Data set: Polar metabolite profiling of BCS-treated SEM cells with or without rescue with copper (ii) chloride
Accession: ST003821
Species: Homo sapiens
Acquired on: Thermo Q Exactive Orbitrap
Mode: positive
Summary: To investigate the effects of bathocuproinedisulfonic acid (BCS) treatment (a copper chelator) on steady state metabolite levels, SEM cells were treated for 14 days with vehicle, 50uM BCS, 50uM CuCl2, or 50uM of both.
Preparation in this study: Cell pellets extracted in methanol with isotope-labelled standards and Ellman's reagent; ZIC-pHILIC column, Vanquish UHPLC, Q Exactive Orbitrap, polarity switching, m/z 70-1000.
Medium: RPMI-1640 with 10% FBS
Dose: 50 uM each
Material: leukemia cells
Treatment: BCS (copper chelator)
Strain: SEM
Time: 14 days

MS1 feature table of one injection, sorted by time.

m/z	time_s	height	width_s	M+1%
299.200	121	7.9e5	16	-
193.159	121	6.0e5	10	-
123.080	121	5.9e5	21	-
235.154	121	4.9e5	6	-
219.174	121	4.6e5	9	-
303.194	121	4.3e5	15	-
368.241	121	3.7e5	15	-
175.148	121	3.7e5	10	-
351.215	121	3.7e5	18	-
258.148	121	3.6e5	6	-
524.335	121	3.6e5	7	-
812.668	121	3.6e5	16	-
235.169	121	3.4e5	16	-
366.226	121	3.2e5	13	-
185.117	121	3.1e5	9	-
522.319	121	3.1e5	6	-
144.138	121	3.0e5	132	-
347.184	121	2.8e5	13	-
193.122	121	2.8e5	22	-
115.075	121	2.4e5	25	-
316.198	121	2.3e5	16	-
333.205	122	6.6e5	19	-
211.169	122	6.1e5	15	-
502.293	122	5.9e5	12	-
276.159	122	5.4e5	10	-
113.060	122	4.8e5	7	-
101.060	122	4.8e5	15	-
219.101	122	4.1e5	24	-
487.098	122	3.7e5	7	-
287.200	122	3.7e5	13	-
482.323	122	3.5e5	12	-
297.134	122	3.5e5	15	-
256.154	122	3.4e5	7	-
211.133	122	3.1e5	19	-
221.138	122	2.9e5	7	-
288.289	122	2.9e5	12	-
261.185	122	2.7e5	10	-
165.091	122	2.2e5	13	-
186.149	122	2.1e5	24	-
114.037	124	8.3e5	7	-
787.660	124	7.0e5	28	-
330.336	124	7.0e5	12	-
169.086	124	6.0e5	16	-
207.159	124	5.4e5	7	-
214.180	124	5.3e5	21	-
380.166	124	5.1e5	202	-
153.091	124	4.8e5	16	-
544.340	124	3.8e5	7	-
91.054	124	3.7e5	9	-
588.242	124	3.6e5	9	-
173.081	124	3.3e5	6	-
648.625	124	3.2e5	24	-
302.211	124	3.1e5	7	-
141.091	124	2.7e5	24	-
200.165	124	2.7e5	22	-
164.143	124	2.5e5	117	-
228.123	125	6.4e5	7	-
252.060	125	4.4e5	6	-
178.123	125	4.4e5	52	-
161.165	125	4.0e5	107	-
331.153	125	3.8e5	12	-
310.110	125	3.3e5	149	-
234.133	125	3.3e5	6	-
283.164	125	3.2e5	9	-
207.138	125	3.1e5	13	-
328.109	125	2.5e5	22	-
473.082	127	6.5e5	12	-
220.133	127	5.6e5	7	-
564.356	127	4.9e5	9	-
324.164	127	4.6e5	6	-
241.170	127	3.8e5	12	-
608.387	127	3.7e5	15	-
178.159	127	3.1e5	110	-
139.075	127	2.9e5	16	-
189.091	127	2.8e5	12	-
972.727	127	2.7e5	19	-
433.195	127	2.5e5	7	-
373.127	127	2.3e5	10	-
107.070	127	2.0e5	18	-
520.332	128	7.8e5	10	-
331.189	128	7.8e5	16	-
275.164	128	5.3e5	15	-
348.273	128	3.2e5	6	-
191.128	128	2.9e5	9	-
380.035	128	2.3e5	6	-
494.324	128	2.3e5	6	-
175.075	128	2.3e5	12	-
151.075	128	1.6e5	21	-
357.132	130	7.0e5	12	-
815.692	130	6.6e5	34	54
309.126	130	5.9e5	7	-
413.020	130	4.4e5	10	-
560.324	130	4.3e5	9	-
181.159	130	2.9e5	7	-
208.169	130	2.9e5	13	-
227.164	130	2.5e5	9	-
375.142	131	8.2e5	12	-
198.185	131	7.1e5	9	-
516.301	131	6.9e5	9	-
183.101	131	5.7e5	12	-
395.994	131	5.4e5	9	-
302.243	131	5.0e5	7	-
155.107	131	3.8e5	24	-
238.044	131	3.6e5	7	-
149.117	131	3.5e5	10	-
391.137	131	3.3e5	9	-
279.170	131	3.0e5	7	-
199.169	131	2.9e5	43	-
297.184	131	2.7e5	13	-
163.148	131	2.5e5	7	-
299.075	133	8.3e5	7	-
274.274	133	7.2e5	12	-
179.091	133	6.0e5	6	-
184.052	133	5.7e5	7	-
126.055	133	5.5e5	6	-
590.258	133	5.0e5	10	-
158.081	133	4.7e5	7	-
359.148	133	4.5e5	10	-
196.118	133	3.5e5	6	-
247.088	133	3.4e5	18	-
371.314	133	2.9e5	152	-
269.185	133	2.8e5	6	-
346.155	133	2.3e5	7	-
150.091	133	1.9e5	7	-
147.080	133	1.9e5	110	-
217.086	133	1.5e5	7	-
973.731	133	1.3e5	7	-
428.247	134	8.5e5	9	-
343.294	134	8.0e5	7	-
517.120	134	6.1e5	9	-
117.091	134	5.0e5	10	-
341.137	134	4.6e5	24	-
210.170	134	4.3e5	6	-
223.154	134	4.1e5	6	-
312.114	134	3.1e5	149	-
221.165	134	2.9e5	7	-
345.132	134	2.3e5	13	-
411.221	134	2.2e5	6	-
974.742	134	2.0e5	24	-
329.101	134	1.9e5	9	-
234.149	134	1.4e5	98	-
271.096	136	7.5e5	13	-
257.065	136	6.5e5	7	-
327.200	136	6.3e5	6	-
152.128	136	6.1e5	7	-
73.065	136	4.2e5	7	-
266.223	136	4.1e5	7	-
208.133	136	3.7e5	7	-
347.111	136	3.0e5	18	-
300.289	136	2.2e5	9	-
239.055	136	2.2e5	9	-
208.112	136	1.9e5	7	-
702.534	136	1.7e5	9	-
230.175	137	6.4e5	6	-
534.233	137	6.0e5	7	-
384.221	137	5.9e5	7	-
367.195	137	5.6e5	6	-
319.117	137	4.8e5	9	-
481.185	137	4.2e5	7	-
219.057	137	3.8e5	7	-
165.112	137	3.5e5	9	-
131.049	137	2.8e5	6	-
193.134	137	2.5e5	10	-
187.096	137	2.1e5	18	-
516.008	139	6.5e5	7	-
313.967	139	6.0e5	4	-
184.060	139	5.6e5	6	-
400.242	139	5.1e5	7	-
179.128	139	5.0e5	9	-
295.164	139	4.6e5	6	-
451.062	139	4.4e5	6	-
180.102	139	3.8e5	15	-
237.160	139	3.4e5	6	-
555.042	139	3.3e5	6	-
179.070	139	3.0e5	12	-
152.107	139	3.0e5	24	-
209.138	139	2.2e5	10	-
126.091	139	2.2e5	7	-
177.055	139	2.1e5	16	-
253.154	139	2.0e5	15	-
362.253	139	2.0e5	6	-
158.117	139	2.0e5	28	-
166.123	139	1.7e5	9	-
123.092	139	1.6e5	12	-
200.128	139	1.4e5	10	-
211.180	139	1.4e5	33	-
173.081	139	1.4e5	16	-
367.004	140	7.8e5	4	-
167.107	140	7.6e5	9	-
227.128	140	6.6e5	6	-
133.076	140	5.8e5	4	-
323.169	140	5.6e5	6	-
196.097	140	4.8e5	6	-
341.169	140	4.2e5	6	-
535.023	140	4.0e5	6	-
170.117	140	3.7e5	25	-
216.159	140	3.5e5	4	-
258.170	140	3.1e5	7	-
194.118	140	3.1e5	40	-
153.102	140	2.9e5	9	-
